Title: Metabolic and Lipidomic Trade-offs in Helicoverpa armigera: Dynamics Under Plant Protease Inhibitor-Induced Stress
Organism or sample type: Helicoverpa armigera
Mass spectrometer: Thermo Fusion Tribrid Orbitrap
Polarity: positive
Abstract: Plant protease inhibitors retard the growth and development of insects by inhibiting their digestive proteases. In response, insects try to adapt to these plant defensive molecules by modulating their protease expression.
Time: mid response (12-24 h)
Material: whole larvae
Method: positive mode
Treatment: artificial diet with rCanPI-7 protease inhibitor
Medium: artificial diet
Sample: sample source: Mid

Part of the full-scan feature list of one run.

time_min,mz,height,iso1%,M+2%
7.03,967.510,6.1e4,-,-
7.06,700.480,1.0e6,69,-
7.09,552.399,5.1e5,30,-
7.09,892.552,4.6e5,59,-
7.09,786.592,2.9e5,51,-
7.09,488.370,6.7e4,-,-
7.12,878.573,1.1e6,61,21
7.12,883.528,4.6e5,75,21
7.12,574.381,4.1e5,26,-
7.12,897.507,4.0e5,60,-
7.12,483.271,2.1e5,32,-
7.12,651.491,1.9e5,43,-
7.12,365.339,1.9e5,25,-
7.12,379.246,1.9e5,23,-
7.12,738.532,1.8e5,34,-
7.12,673.473,1.4e5,38,-
7.12,913.481,1.2e5,55,-
7.12,405.331,9.9e4,-,-
7.12,906.539,8.8e4,51,-
7.12,967.463,7.7e4,-,-
7.12,946.485,7.4e4,-,-
7.12,805.552,7.2e4,-,-
7.12,544.335,6.3e4,-,-
7.16,678.467,8.8e5,64,-
7.16,455.290,8.3e5,31,-
7.16,406.327,7.5e5,-,-
7.16,940.652,3.3e5,51,24
7.16,577.480,1.9e5,-,-
7.16,617.472,1.9e5,44,-
7.16,697.532,1.7e5,-,-
7.16,719.514,1.7e5,-,-
7.16,461.371,1.6e5,-,-
7.16,633.467,1.6e5,-,-
7.16,944.683,1.2e5,46,-
7.16,310.308,1.1e5,-,-
7.16,542.319,1.0e5,-,-
7.16,565.289,8.3e4,-,-
7.16,694.506,8.2e4,-,-
7.16,796.507,6.6e4,-,-
7.16,816.513,6.5e4,-,-
7.16,806.564,6.4e4,-,-
7.16,422.300,6.3e4,-,-
7.16,407.364,6.3e4,-,-
7.16,786.465,6.0e4,-,-
7.19,629.435,4.7e5,42,-
7.19,742.563,2.3e5,44,-
7.19,507.303,2.1e5,-,-
7.19,271.240,1.7e5,-,-
7.19,651.417,1.6e5,-,-
7.19,299.271,1.4e5,-,-
7.19,701.504,1.4e5,42,-
7.19,275.235,8.9e4,-,-
7.19,269.225,7.5e4,-,-
7.22,966.624,6.7e5,68,24
7.22,374.339,6.5e5,24,-
7.22,462.391,6.5e5,30,-
7.22,971.580,3.6e5,67,21
7.22,818.527,2.7e5,60,-
7.22,745.530,1.9e5,46,-
7.22,257.225,1.4e5,-,-
7.22,593.282,1.3e5,-,-
7.22,659.478,1.3e5,45,-
7.22,283.240,1.1e5,-,-
7.22,434.341,9.2e4,-,-
7.22,761.513,9.0e4,-,-
7.22,329.318,7.2e4,-,-
7.25,656.454,6.9e5,73,-
7.25,698.537,2.8e5,33,-
7.25,525.295,2.6e5,34,-
7.25,679.522,2.2e5,58,-
7.25,699.488,1.0e5,-,-
7.25,456.423,9.9e4,-,-
7.25,661.270,7.5e4,-,-
7.25,954.625,6.4e4,-,-
7.29,796.544,9.7e5,51,-
7.29,478.420,4.2e5,33,-
7.29,723.548,3.1e5,45,-
7.29,677.506,2.5e5,42,-
7.29,896.625,2.4e5,68,18
7.29,558.433,1.2e5,-,-
7.29,637.465,1.0e5,-,-
7.29,456.419,9.1e4,-,-
7.29,962.628,7.8e4,-,-
7.29,578.483,7.7e4,-,-
7.32,653.341,1.1e6,46,8
7.32,739.602,8.1e5,45,13
7.32,624.480,7.5e5,42,6
7.32,790.555,7.2e5,48,-
7.32,794.528,6.3e5,41,-
7.32,634.441,5.6e5,79,-
7.32,449.282,3.8e5,26,-
7.32,359.313,3.0e5,26,-
7.32,669.315,2.2e5,42,-
7.32,852.599,1.7e5,47,-
7.32,1086.791,1.5e5,79,-
7.32,593.474,1.5e5,41,-
7.32,774.524,1.5e5,53,-
7.32,397.269,1.5e5,29,-
7.32,900.657,1.4e5,51,-
7.32,675.397,1.3e5,44,-
